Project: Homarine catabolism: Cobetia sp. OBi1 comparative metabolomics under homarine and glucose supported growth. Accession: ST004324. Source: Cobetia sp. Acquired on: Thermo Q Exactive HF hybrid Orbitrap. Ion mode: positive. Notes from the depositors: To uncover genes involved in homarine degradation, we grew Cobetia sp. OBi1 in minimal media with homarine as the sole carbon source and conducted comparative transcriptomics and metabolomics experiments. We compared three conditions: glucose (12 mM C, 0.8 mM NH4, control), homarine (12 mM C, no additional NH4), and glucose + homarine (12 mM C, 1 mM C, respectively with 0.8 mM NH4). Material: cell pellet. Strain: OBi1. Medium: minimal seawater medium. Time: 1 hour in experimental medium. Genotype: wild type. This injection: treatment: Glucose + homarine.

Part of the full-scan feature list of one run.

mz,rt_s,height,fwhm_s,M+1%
332.186,419,1.1e4,48,-
209.013,420,1.4e4,42,-
104.053,421,4.2e4,23,-
310.045,421,1.1e4,34,-
203.053,421,8.6e3,13,-
99.038,422,4.6e4,19,-
276.108,422,3.4e4,32,-
313.144,422,2.4e4,169,-
162.106,422,2.3e4,21,-
403.058,422,1.5e4,19,-
94.041,422,1.3e4,39,-
144.928,422,1.3e4,19,-
186.953,422,1.1e4,13,-
289.176,422,9.4e3,7,-
107.072,423,7.6e4,23,-
175.102,423,7.2e4,21,-
116.045,423,4.0e4,16,-
102.056,423,3.9e4,32,-
99.025,423,1.7e4,19,-
90.046,423,1.5e4,28,-
181.097,423,1.5e4,24,-
220.112,423,1.2e4,17,-
126.092,423,1.1e4,48,-
721.507,423,9.3e3,15,-
354.099,424,7.4e4,139,-
134.033,424,6.0e4,19,-
232.093,424,4.8e4,13,-
113.048,424,3.1e4,34,-
216.098,424,2.9e4,13,-
204.117,424,1.8e4,15,-
445.166,424,1.8e4,42,-
116.721,424,1.7e4,13,-
155.082,424,1.5e4,21,-
226.211,424,1.5e4,56,-
117.378,424,1.4e4,13,-
227.261,424,1.4e4,13,-
205.149,424,9.6e3,12,-
140.064,424,9.5e3,9,-
161.013,425,2.0e4,15,-
168.066,425,1.8e4,26,-
194.023,426,1.3e4,22,-
114.067,426,1.2e4,58,-
64.030,426,1.1e4,16,-
195.089,426,1.0e4,6,-
239.149,426,9.5e3,14,-
318.028,426,9.2e3,8,-
294.119,427,4.7e4,48,-
281.086,427,2.4e4,14,-
180.057,427,2.3e4,15,-
190.958,427,1.3e4,7,-
394.353,427,1.1e4,48,-
80.949,427,1.1e4,10,-
367.030,428,1.4e4,20,-
142.098,428,1.3e4,33,-
174.186,428,1.2e4,17,-
114.128,428,1.1e4,20,-
250.051,429,4.3e4,79,-
329.280,429,2.8e4,57,-
170.104,429,1.7e4,17,-
92.071,429,1.6e4,61,-
171.186,429,1.4e4,17,-
315.159,429,1.2e4,11,-
128.046,429,1.1e4,7,-
158.075,429,1.0e4,10,-
140.011,429,8.7e3,7,-
60.058,430,3.4e4,14,-
185.128,430,1.9e4,18,-
108.069,430,1.7e4,43,-
226.108,430,1.2e4,8,-
156.077,430,1.1e4,17,-
155.004,431,2.1e4,20,-
259.104,432,9.3e4,20,-
123.103,432,4.5e4,5,-
123.081,432,2.1e4,21,-
154.087,432,1.4e4,50,-
82.066,432,1.4e4,62,-
107.046,432,1.2e4,46,-
208.181,432,1.1e4,25,-
178.123,433,3.2e4,87,-
400.888,433,2.7e4,8,-
63.064,433,1.6e4,25,-
189.020,433,1.5e4,60,-
69.071,433,1.5e4,15,-
90.111,433,1.3e4,13,-
291.273,433,1.1e4,8,-
154.098,434,2.2e4,7,-
110.035,434,2.1e4,20,-
156.102,434,1.8e4,62,-
168.123,434,1.1e4,5,-
136.076,434,8.5e3,7,-
171.092,435,9.3e4,61,-
162.009,435,6.9e4,83,-
316.101,435,4.5e4,30,-
166.059,435,2.0e4,33,-
115.095,435,1.4e4,39,-
182.048,435,1.2e4,13,-
122.097,436,7.5e4,11,-
149.953,436,4.9e4,19,-
150.965,436,4.4e4,16,-
156.150,436,2.8e4,153,-
90.917,436,2.4e4,14,-
97.065,436,2.0e4,6,-
251.224,436,1.8e4,15,-
213.093,436,1.5e4,29,-
156.991,436,1.5e4,74,-
216.066,436,1.3e4,7,-
147.055,437,4.4e4,88,-
178.987,437,3.1e4,112,-
119.085,437,1.4e4,15,-
342.108,437,1.0e4,8,-
100.937,438,1.1e5,16,-
105.074,438,8.1e4,142,-
108.927,438,3.7e4,17,-
143.979,438,2.2e4,17,-
129.066,438,1.9e4,29,-
423.184,438,1.7e4,68,-
121.971,438,1.4e4,5,-
359.966,438,1.2e4,29,-
141.964,438,7.9e4,17,-
145.995,438,7.1e4,18,-
180.381,438,6.5e4,15,-
181.646,438,6.0e4,17,-
163.001,438,5.8e4,17,-
136.995,438,5.0e4,18,-
207.018,438,4.6e4,130,-
104.969,438,3.6e4,15,-
103.956,438,2.9e4,36,-
71.069,438,2.0e4,22,-
207.125,438,1.6e4,72,-
107.090,438,1.4e4,31,-
128.107,438,1.3e4,41,-
79.042,438,9.7e3,8,-
165.988,439,9.6e4,17,-
239.065,439,7.4e4,14,-
176.140,439,2.9e4,29,-
91.051,439,2.8e4,84,-
165.924,439,2.7e4,12,-
273.254,439,1.9e4,82,-
102.067,439,1.7e4,55,-
123.081,439,1.7e4,23,-
145.097,439,1.5e4,53,-
456.028,439,1.4e4,37,-
318.301,439,1.3e4,50,-
135.011,440,2.4e4,18,-
106.948,440,2.1e4,14,-
68.050,440,1.4e4,22,-
360.181,440,1.2e4,81,-
101.940,440,1.1e4,6,-
61.040,441,1.0e5,40,-
60.058,441,4.9e4,12,-
152.057,441,4.3e4,5,-
133.064,441,2.3e4,67,-
67.042,441,1.8e4,15,-
136.019,441,1.6e4,20,-
131.943,441,1.5e4,14,-
180.784,441,1.3e4,11,-
106.053,442,5.4e4,31,-
223.097,442,5.3e4,185,-
189.087,442,5.0e4,17,-
147.974,442,4.5e4,14,-
259.185,442,2.2e4,37,-
181.191,442,2.2e4,16,-
285.201,442,1.9e4,12,-
166.050,442,1.9e4,47,-
140.871,442,1.7e4,16,-
114.105,442,1.6e4,42,-
194.998,442,1.5e4,67,-
150.113,442,1.3e4,50,-
226.211,442,1.1e4,26,-
98.097,443,1.0e5,207,-
126.896,443,6.3e4,20,-
62.073,443,4.7e4,8,-
354.052,443,3.9e4,76,-
124.460,443,3.2e4,7,-
191.111,443,2.7e4,68,-
399.110,443,2.6e4,22,-
227.264,443,1.9e4,27,-
357.099,443,1.7e4,27,-
111.081,443,1.5e4,72,-
798.132,443,1.4e4,16,-
332.186,443,1.1e4,10,-
243.207,443,1.0e4,67,-
125.110,444,4.1e4,15,-
123.742,444,3.6e4,18,-
167.922,444,2.6e4,15,-
173.129,444,1.9e4,19,-
241.060,444,1.8e4,8,-
244.264,444,1.6e4,10,-
211.108,444,1.5e4,12,-
312.041,445,3.3e4,133,-
149.971,445,2.1e4,14,-
244.119,445,1.3e4,15,-
74.061,446,9.1e4,202,-
75.056,446,5.8e4,189,-
193.002,446,3.6e4,34,-
144.081,446,1.9e4,23,-
197.112,446,1.4e4,11,-
166.098,446,1.4e4,30,-
185.165,446,1.3e4,29,-
120.056,446,1.3e4,6,-
